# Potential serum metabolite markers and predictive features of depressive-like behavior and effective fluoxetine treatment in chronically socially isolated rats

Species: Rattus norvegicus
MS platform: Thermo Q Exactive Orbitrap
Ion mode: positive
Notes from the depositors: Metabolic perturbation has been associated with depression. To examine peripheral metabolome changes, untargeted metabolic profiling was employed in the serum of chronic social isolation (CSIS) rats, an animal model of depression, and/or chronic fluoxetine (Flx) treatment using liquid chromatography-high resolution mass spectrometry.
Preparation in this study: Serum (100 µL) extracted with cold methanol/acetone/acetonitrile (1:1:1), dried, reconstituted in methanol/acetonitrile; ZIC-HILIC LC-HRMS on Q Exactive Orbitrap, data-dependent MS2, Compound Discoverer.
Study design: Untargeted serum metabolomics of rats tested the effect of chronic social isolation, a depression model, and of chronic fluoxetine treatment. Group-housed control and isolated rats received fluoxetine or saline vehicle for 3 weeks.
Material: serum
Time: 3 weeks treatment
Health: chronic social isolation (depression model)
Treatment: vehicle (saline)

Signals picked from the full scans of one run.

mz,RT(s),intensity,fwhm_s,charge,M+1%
144.0805,62,1.8e5,20,-,-
102.0660,62,1.7e5,27,-,-
876.7970,62,1.7e5,20,1,63
599.5022,62,1.2e5,27,-,-
196.1327,62,1.2e5,10,-,-
849.7693,62,1.1e5,13,-,-
74.0599,66,1.6e6,20,-,-
238.0623,66,6.6e5,10,-,-
151.0962,66,6.5e5,10,-,-
206.1171,66,2.8e5,14,-,-
240.0607,66,2.0e5,14,-,-
192.1378,66,1.8e5,17,-,-
156.0805,66,1.5e5,24,-,-
142.0774,69,1.8e6,14,-,-
163.0305,69,1.4e6,14,-,-
141.0695,69,1.3e6,14,1,13
179.0254,69,1.2e6,14,-,-
204.0570,69,1.2e6,14,-,-
208.1327,69,8.3e5,10,-,-
181.0410,69,4.1e5,10,-,-
165.0276,69,4.0e5,10,-,-
195.0567,69,3.9e5,14,-,-
136.1118,69,3.7e5,10,-,-
206.0540,69,3.7e5,17,-,-
181.0224,69,3.6e5,10,-,-
168.0804,69,3.3e5,20,-,-
125.0149,69,2.7e5,27,-,-
187.0304,69,2.7e5,14,-,-
193.0411,69,2.7e5,10,-,-
137.0707,69,1.8e5,14,-,-
169.1332,69,1.4e5,10,-,-
153.0654,69,1.3e5,10,-,-
108.0805,69,5.3e4,17,-,-
343.3389,69,4.2e4,24,-,-
386.1353,73,1.3e6,17,1,18
216.1014,73,2.8e5,14,-,-
150.0910,73,2.0e5,21,-,-
236.0832,76,1.6e6,11,-,-
238.0802,76,5.0e5,14,-,-
224.0371,76,3.1e5,11,-,-
